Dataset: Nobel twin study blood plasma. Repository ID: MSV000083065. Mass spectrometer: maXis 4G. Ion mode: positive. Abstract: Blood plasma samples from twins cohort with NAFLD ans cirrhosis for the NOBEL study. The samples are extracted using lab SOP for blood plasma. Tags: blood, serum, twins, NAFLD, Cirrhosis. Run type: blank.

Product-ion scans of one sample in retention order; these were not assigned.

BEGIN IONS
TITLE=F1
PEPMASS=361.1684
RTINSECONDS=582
75.9819 6
101.0591 15
125.0041 9
158.9772 11
166.9964 7
181.0174 11
182.9935 7
184.0752 100
191.0031 9
196.0346 13
207.1335 11
213.0030 7
218.9915 10
232.0797 10
233.0821 10
247.0714 8
250.2582 16
251.2589 11
262.2606 7
264.2674 22
265.2722 8
274.0875 4
287.1361 11
303.1255 11
327.3010 9
343.2441 5
350.2882 16
359.2264 7
359.3464 4
END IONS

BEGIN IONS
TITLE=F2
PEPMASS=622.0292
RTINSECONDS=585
143.0182 3
162.9609 5
164.9586 2
170.9855 3
177.1186 3
184.0777 2
186.9531 2
212.9186 3
226.1601 3
227.9261 3
228.0005 3
228.9222 4
249.1821 4
252.9296 4
277.1797 3
309.9537 2
311.9398 3
330.9480 3
331.9594 4
349.2550 3
351.9629 5
393.9688 6
410.7525 4
413.9790 6
451.7155 3
455.3389 3
477.9948 2
481.2087 2
485.1631 3
494.2935 3
510.5330 3
540.0059 12
541.0103 5
558.0042 6
561.3165 3
622.0298 100
END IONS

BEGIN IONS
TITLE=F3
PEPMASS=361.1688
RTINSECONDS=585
79.0215 12
89.0430 7
97.0973 9
99.0432 10
109.1030 11
125.0034 6
127.0778 8
128.9853 7
129.0851 8
135.1201 12
150.9981 12
160.0043 10
178.9986 6
184.0745 100
193.0824 8
202.9970 8
206.9894 7
223.0273 12
236.2398 7
241.0590 12
250.0331 5
250.2549 16
251.2624 14
264.2757 5
277.0454 7
279.0718 6
293.0445 7
294.0984 9
307.2196 7
341.2566 7
350.2959 10
351.2925 11
359.2137 11
359.3292 16
END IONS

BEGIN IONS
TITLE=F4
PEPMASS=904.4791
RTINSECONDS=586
105.1097 15
137.0051 17
166.0620 14
182.9549 13
184.0730 77
184.1684 9
214.0235 11
223.0190 10
246.9149 11
250.0761 11
283.0285 13
286.0407 11
289.9865 9
297.0077 9
305.9793 66
306.9802 9
314.2079 10
339.0218 15
398.0634 10
478.3271 30
490.2358 10
515.1935 10
548.3094 11
563.2588 12
600.5127 12
603.2884 12
763.5536 12
782.5825 10
783.5512 15
804.5834 17
805.5800 12
820.5096 12
852.9769 11
883.5083 10
900.5504 10
904.4730 100
END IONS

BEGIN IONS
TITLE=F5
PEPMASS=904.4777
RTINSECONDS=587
119.0111 7
125.0010 15
134.0848 7
178.9742 7
184.0764 82
200.9971 9
204.0920 11
239.0958 8
249.9669 8
289.9868 8
293.0830 8
305.9809 100
306.9846 26
336.9450 10
361.1811 7
400.1791 8
426.2812 9
435.3433 8
441.2344 8
492.9571 8
526.3373 19
527.1690 8
530.2570 8
591.1636 8
623.4882 8
637.4160 8
640.4225 8
667.4042 7
674.4712 8
745.4786 8
783.5994 11
832.6045 17
838.2160 9
868.0054 7
902.4828 9
904.4695 50
END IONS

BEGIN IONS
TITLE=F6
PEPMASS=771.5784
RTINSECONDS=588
125.0018 9
184.0736 100
185.0769 11
768.5848 8
771.5801 5
END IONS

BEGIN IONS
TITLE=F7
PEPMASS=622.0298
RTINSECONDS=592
98.9751 3
147.9536 3
197.9473 3
207.9542 4
229.9500 3
245.9112 3
245.9367 3
249.9250 3
267.9383 3
285.1181 3
289.9368 6
291.9397 3
309.9501 3
312.1166 4
313.2758 4
314.2800 5
331.9560 10
351.9673 5
354.9443 3
358.9445 3
391.7882 4
393.9735 3
407.1619 3
416.9530 3
469.9883 3
475.9955 4
477.9617 4
477.9982 10
503.4301 4
540.0028 10
541.0084 3
543.1640 3
558.0231 9
598.4609 3
604.4041 3
622.0303 100
END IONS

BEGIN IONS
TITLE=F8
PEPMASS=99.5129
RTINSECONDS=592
88.0056 100
92.7663 18
93.5071 22
97.0122 23
99.5161 41
END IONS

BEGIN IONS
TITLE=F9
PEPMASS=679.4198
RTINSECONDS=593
104.1010 2
121.0999 2
123.0436 1
124.9996 4
125.0666 3
143.1338 1
154.9927 1
163.1066 2
164.1133 1
165.0091 1
184.0743 10
185.9772 2
219.1759 1
262.1295 3
278.8868 1
306.1477 2
314.2841 1
349.2995 1
408.0817 2
410.7626 2
451.2663 1
529.3899 2
538.3367 1
559.3248 2
581.4106 2
602.1577 3
602.3657 2
636.5526 1
670.0464 1
676.4171 2
676.4980 2
677.4006 4
679.4199 100
END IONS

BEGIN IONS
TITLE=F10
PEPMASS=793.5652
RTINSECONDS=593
86.0962 4
125.0010 6
146.9828 8
184.0744 100
185.0753 6
621.4848 4
782.5663 12
783.5775 6
790.5673 4
END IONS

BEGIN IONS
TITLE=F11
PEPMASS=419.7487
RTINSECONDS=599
81.0744 15
86.0975 54
91.0566 10
109.1020 11
124.9996 33
140.9885 14
142.9752 11
153.0021 12
159.0324 10
163.0151 32
167.0006 12
169.0108 16
170.0192 11
179.0144 16
181.0543 11
184.0739 100
191.0000 14
195.0658 14
199.0220 20
203.0244 17
205.0139 13
207.0542 11
215.0169 12
218.0379 10
218.9915 14
223.0330 14
225.0407 14
229.0381 22
249.0413 18
337.1668 12
358.1810 22
361.1645 44
362.1713 12
363.1637 12
376.1900 11
419.7489 12
END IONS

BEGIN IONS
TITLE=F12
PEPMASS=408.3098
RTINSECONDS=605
81.0195 46
94.0273 14
102.9540 12
108.0422 15
113.0082 11
136.0755 9
137.0803 8
152.0700 15
163.0120 12
165.0254 8
178.1217 17
179.8750 8
182.1266 11
184.0774 26
206.1505 28
220.1719 20
221.0288 8
221.1744 54
223.1938 9
236.1635 50
237.1737 8
248.1686 8
250.1783 100
251.1820 25
262.2588 11
266.1740 35
281.1752 7
343.1989 29
344.2084 16
350.2568 9
358.2627 8
361.2176 14
362.3100 15
398.8437 7
406.2944 12
408.3102 9
END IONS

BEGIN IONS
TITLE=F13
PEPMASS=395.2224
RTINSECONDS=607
109.1026 22
112.9692 12
116.9707 17
140.9865 35
145.9967 12
155.0389 13
158.0130 11
160.9921 11
170.9946 31
171.0142 11
184.0730 47
187.0076 18
187.0324 19
189.0023 18
192.0130 12
199.0106 16
200.9998 15
201.0176 16
203.0225 25
209.0818 13
215.0181 11
217.0561 16
219.9971 14
262.2501 16
276.0091 11
291.2699 12
313.1667 36
331.1814 100
332.1813 15
349.1913 46
350.1939 16
354.2029 31
367.2024 94
369.1927 12
372.2103 23
393.2002 17
END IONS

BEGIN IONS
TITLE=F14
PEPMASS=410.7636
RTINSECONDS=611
81.0192 8
86.1001 8
131.0013 11
135.0132 8
157.0105 7
162.0383 8
162.9462 7
163.0149 22
169.0098 7
184.0722 14
185.0054 8
189.0459 7
215.0206 8
215.0905 10
221.1812 12
223.0354 11
261.1086 7
262.2567 7
276.0471 8
295.1099 8
296.2743 9
332.2218 8
343.1976 100
344.2029 10
355.1925 8
360.0336 7
361.2081 59
361.7131 8
362.2086 9
379.1884 8
388.2544 8
391.3438 7
399.3308 9
407.7784 7
409.2260 7
410.7686 22
END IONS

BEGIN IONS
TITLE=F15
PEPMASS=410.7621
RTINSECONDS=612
77.0034 5
81.0193 15
86.0985 17
125.0048 14
143.9741 5
152.0720 6
153.0205 5
163.0156 24
178.1259 5
181.0522 5
183.0266 6
184.0782 10
221.1798 7
232.0724 7
236.1614 5
250.1805 12
253.0748 7
263.1819 5
265.1521 7
265.2168 7
283.1454 6
290.1906 6
313.2115 7
331.2174 10
338.0650 5
339.1761 5
343.1952 100
344.1976 11
347.1955 5
357.1841 6
358.1651 6
359.1942 9
361.2014 29
362.2115 22
385.7647 7
394.7718 5
END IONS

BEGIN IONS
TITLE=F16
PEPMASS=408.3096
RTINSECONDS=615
81.0203 11
86.0980 16
122.0595 7
125.0003 8
145.0239 7
153.0222 8
154.9838 8
155.9618 8
165.0253 8
170.9999 7
178.1194 8
180.0975 7
184.0748 100
187.0470 7
189.0084 8
191.1456 10
206.1570 9
216.1048 8
220.1671 16
221.1740 12
222.1805 20
236.1640 36
248.1629 14
250.1763 80
262.2516 10
272.1758 9
312.0785 8
343.1930 28
344.2032 10
354.1390 7
361.2098 25
362.3088 8
373.3092 7
386.8849 7
397.8456 8
398.3318 8
END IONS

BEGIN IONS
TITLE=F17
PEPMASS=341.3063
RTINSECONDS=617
83.0832 9
85.0603 9
85.0994 9
97.1064 7
122.1008 9
123.0275 10
125.0004 10
153.0199 6
155.1776 9
158.0198 9
164.9837 6
165.0228 7
172.9847 6
174.1308 6
182.9746 10
184.0729 7
187.0034 8
187.0393 6
188.0599 16
190.0127 7
196.0713 12
199.0048 7
199.0230 10
200.9968 9
203.0251 24
245.0639 7
258.2740 9
261.1471 7
264.2682 7
284.8097 7
297.1688 11
298.1446 9
339.1385 12
339.1754 7
339.2798 17
341.3069 100
END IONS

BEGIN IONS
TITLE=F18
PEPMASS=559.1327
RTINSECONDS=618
140.9944 3
169.9756 3
181.0866 4
183.0414 3
184.0764 3
201.0134 4
209.0319 3
224.0388 3
227.0455 8
244.0944 4
271.0720 3
278.2265 3
283.0577 3
300.0647 3
319.2290 3
321.1163 3
333.0122 3
357.0642 5
357.1006 3
368.2185 4
372.1070 4
373.0985 8
374.0869 3
376.0681 4
418.7634 3
420.8221 3
422.2912 9
430.2418 3
476.3083 3
478.3223 14
479.1893 3
479.3290 6
549.0865 3
555.4525 3
556.3038 3
559.1299 100
END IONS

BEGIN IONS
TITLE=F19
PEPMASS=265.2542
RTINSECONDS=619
81.0697 7
91.0536 6
109.1027 8
111.0840 7
111.1117 15
121.1027 5
134.8214 8
137.1313 8
141.1269 17
145.8897 6
163.1493 8
191.0749 11
191.1832 6
205.2011 8
247.2261 9
247.2485 13
250.1387 8
265.2556 100
END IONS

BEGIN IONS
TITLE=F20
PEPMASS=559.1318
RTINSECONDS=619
89.0586 10
115.0067 13
133.0354 10
153.9992 16
159.0119 10
170.9751 16
179.1763 13
181.0237 18
182.9956 10
184.0734 20
192.0052 9
193.0475 11
219.0701 14
223.0649 11
225.0597 17
240.0974 9
256.2640 11
267.0168 9
282.2245 11
297.1937 12
311.9752 17
331.2099 9
357.0900 13
358.1742 9
361.1828 9
389.7555 14
423.7609 9
473.3990 11
478.3322 84
479.3082 9
480.1577 16
502.2758 10
515.0855 10
522.3128 9
525.3000 14
559.1323 100
END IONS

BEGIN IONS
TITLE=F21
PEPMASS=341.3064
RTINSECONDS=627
169.0324 8
184.0756 9
185.0925 9
187.0150 12
205.1475 11
208.0507 8
224.8706 5
259.9024 6
262.0945 11
264.2665 18
284.2986 9
285.2560 9
307.1259 8
326.2989 7
339.3482 12
341.3026 100
END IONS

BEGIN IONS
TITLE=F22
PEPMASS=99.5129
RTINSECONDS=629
88.0034 46
88.0436 7
97.0103 100
END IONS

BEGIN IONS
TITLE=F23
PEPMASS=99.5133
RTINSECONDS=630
76.9329 8
79.0014 31
88.0056 44
91.0061 9
97.0099 100
98.0113 13
END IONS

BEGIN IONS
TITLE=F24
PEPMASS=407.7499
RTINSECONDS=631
86.0975 68
91.0559 8
125.0002 42
132.9973 8
152.9958 15
153.0219 16
153.9924 9
163.0159 38
165.0259 9
169.0144 8
170.9951 12
172.9888 13
174.9879 15
183.0391 9
184.0757 70
185.0144 28
187.0016 7
189.0063 30
191.0017 10
195.0465 8
198.9996 16
201.0002 11
203.0253 12
225.0455 16
239.0545 12
267.0869 9
269.0881 12
334.1706 22
335.1527 8
337.1701 100
338.1771 24
339.1661 36
340.1750 8
341.1718 11
343.1973 9
407.7462 16
END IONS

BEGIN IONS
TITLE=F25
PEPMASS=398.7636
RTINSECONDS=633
86.0949 11
104.1060 17
125.0025 7
155.9144 18
163.0147 31
166.0663 10
175.0652 16
180.9582 10
184.0706 21
236.1417 10
259.1215 10
295.1928 7
297.1375 11
301.6692 19
313.2103 12
315.8207 10
319.1591 14
319.2004 20
320.1995 29
331.2259 26
335.1953 11
337.1695 16
337.2065 100
338.1383 7
338.2118 43
339.1861 10
339.2206 10
355.2252 29
356.2338 12
362.2336 9
369.2345 9
372.7447 15
386.2884 9
387.7671 14
397.1706 11
398.7580 18
END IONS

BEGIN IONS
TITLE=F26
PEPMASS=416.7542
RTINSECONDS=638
86.0936 69
121.1037 61
135.9814 45
146.9970 69
158.9722 65
165.0218 57
168.9840 43
169.9783 78
172.9780 100
181.0214 49
184.0727 88
184.9852 73
189.0086 43
189.0585 65
190.9974 59
193.0247 90
209.0647 63
225.0480 63
229.0422 67
231.0720 80
233.0834 71
236.1000 59
237.0935 57
247.0290 45
289.1347 43
295.1985 51
300.0127 63
329.1284 47
331.3040 55
332.2932 51
337.2105 63
339.4120 57
341.2508 49
360.1835 61
369.2013 65
377.0060 43
END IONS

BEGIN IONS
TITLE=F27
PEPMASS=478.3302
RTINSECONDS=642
86.0968 26
131.9748 10
163.0155 30
187.9773 6
223.9229 8
259.2350 6
289.1421 8
318.1655 9
334.1701 9
338.3339 4
339.1369 6
395.3265 9
419.2632 7
420.2478 6
460.7774 6
473.2681 3
478.3317 100
END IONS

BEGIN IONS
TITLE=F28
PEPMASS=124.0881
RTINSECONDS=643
107.0577 2
122.0718 3
124.0875 100
END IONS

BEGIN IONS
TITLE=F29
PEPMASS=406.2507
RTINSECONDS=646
86.0977 36
125.0017 21
131.0013 9
137.0000 7
140.9866 9
142.9911 6
154.9982 7
163.0165 34
165.0237 9
167.0103 8
167.0361 8
170.9963 16
172.9887 6
174.9872 9
176.9855 8
181.0213 9
183.0289 8
184.0724 59
184.9850 7
185.0107 6
188.9878 8
189.0072 21
191.0369 8
198.9333 7
199.0236 10
200.9977 10
209.0831 6
225.0432 17
239.0584 12
334.1722 17
335.1639 19
337.1691 100
338.1737 15
339.1648 31
340.1681 12
352.1805 11
END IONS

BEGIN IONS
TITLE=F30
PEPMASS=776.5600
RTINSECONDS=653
86.0969 10
125.0005 10
146.9828 48
184.0744 100
575.5043 20
576.5081 7
597.4868 25
598.4890 11
721.4807 11
722.4856 4
END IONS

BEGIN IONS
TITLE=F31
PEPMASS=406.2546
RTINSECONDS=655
81.0723 7
83.0870 8
86.0972 28
125.0010 21
131.0006 6
140.9977 7
163.0160 31
165.0185 7
167.0131 5
171.0316 8
172.9893 8
174.9896 14
181.0235 8
181.0555 7
184.0759 34
184.9893 10
185.0125 11
187.0128 5
189.0049 25
191.0437 5
199.0271 5
207.0711 5
223.0288 7
225.0436 11
227.0338 5
229.0416 8
235.0716 6
239.0595 15
258.0077 8
334.1701 19
335.1549 10
335.1738 11
337.1685 100
338.1709 21
339.1665 29
340.1665 6
END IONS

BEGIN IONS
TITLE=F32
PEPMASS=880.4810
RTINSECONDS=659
81.0710 8
86.0943 4
102.0903 4
125.0029 4
133.1037 5
137.1306 7
159.1176 4
184.0748 100
184.9355 4
185.0712 9
199.1467 4
214.9153 5
231.9247 4
242.1173 5
246.9130 7
282.9959 6
283.9921 5
305.9149 6
305.9806 72
306.0403 4
306.9828 13
339.2910 4
341.3029 5
448.4768 5
467.1819 4
625.5079 4
716.8769 5
758.5790 6
759.5560 6
760.5742 7
762.5932 4
862.6328 5
876.6761 9
878.7052 8
880.4804 31
END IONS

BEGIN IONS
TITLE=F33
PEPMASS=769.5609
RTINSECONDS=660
86.0956 4
125.0003 8
146.9831 10
184.0744 100
597.4864 4
627.5366 7
628.5383 4
758.5707 31
759.5750 14
766.5773 9
767.5760 5
END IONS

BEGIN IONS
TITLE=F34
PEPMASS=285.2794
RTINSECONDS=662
85.1015 9
89.0612 14
95.0868 9
103.0564 7
103.0756 8
139.1083 6
155.1884 9
159.1419 5
173.1526 8
202.8730 6
205.1803 11
210.1973 6
215.1899 10
233.8981 5
243.1294 7
243.8943 10
246.1648 7
247.2367 9
250.2553 9
253.9063 6
261.8987 9
262.9038 7
268.9829 7
279.8997 4
283.1205 5
283.2751 8
285.2823 100
END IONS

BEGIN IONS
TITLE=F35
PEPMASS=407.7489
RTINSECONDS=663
86.0959 18
102.0932 11
124.9998 27
152.9968 8
163.0149 49
170.9998 10
172.9936 11
179.0103 9
182.9969 8
184.0750 77
185.0138 25
185.0469 10
186.9790 11
189.0059 32
191.0014 22
203.0202 9
225.0464 25
227.0645 13
239.0737 8
239.2295 8
301.1487 9
304.3099 9
310.1732 9
334.1729 21
335.1510 15
335.1671 16
337.1689 100
338.1702 16
339.1614 35
341.1645 13
352.1766 9
369.1992 9
379.7206 10
405.2566 11
405.3799 9
407.7534 41
END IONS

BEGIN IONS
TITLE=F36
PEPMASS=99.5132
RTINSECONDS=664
79.0002 15
84.9453 8
88.0054 100
89.0005 13
97.0101 98
END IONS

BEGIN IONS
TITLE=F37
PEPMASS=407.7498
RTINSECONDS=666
86.0969 48
95.0873 13
124.9994 43
131.0035 9
143.0016 16
156.9818 12
163.0147 55
165.0192 9
167.0105 10
170.9983 13
174.9889 21
176.9899 11
181.0271 12
183.0432 9
184.0733 52
184.9909 11
185.0104 14
186.9843 12
189.0099 17
191.0050 19
195.0721 10
198.9974 10
199.0276 21
203.0235 15
205.0140 13
225.0428 19
227.0383 9
258.0150 9
260.0018 10
330.0333 9
334.1746 24
336.1584 13
337.1670 100
338.1685 25
339.1647 31
341.1732 11
END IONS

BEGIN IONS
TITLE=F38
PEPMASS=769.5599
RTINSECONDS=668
86.0974 6
125.0009 5
146.9824 4
184.0743 100
185.0775 5
756.5506 5
758.5699 11
759.5731 5
766.5750 13
767.5847 6
END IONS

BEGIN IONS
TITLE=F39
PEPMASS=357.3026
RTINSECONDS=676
85.0993 13
100.0767 15
117.0745 8
184.0737 100
185.0765 20
236.2356 15
264.2693 26
265.2762 12
274.2312 13
312.3450 10
334.9970 9
355.3058 10
357.3002 29
END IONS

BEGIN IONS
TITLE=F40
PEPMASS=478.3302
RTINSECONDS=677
104.1085 13
105.0690 14
123.1178 8
142.9785 10
169.0049 10
184.0760 15
213.0616 13
240.1002 13
281.2020 11
315.0193 17
380.1523 15
403.2733 10
430.8318 23
436.9572 9
438.4692 11
469.0719 6
476.3575 14
478.3336 100
END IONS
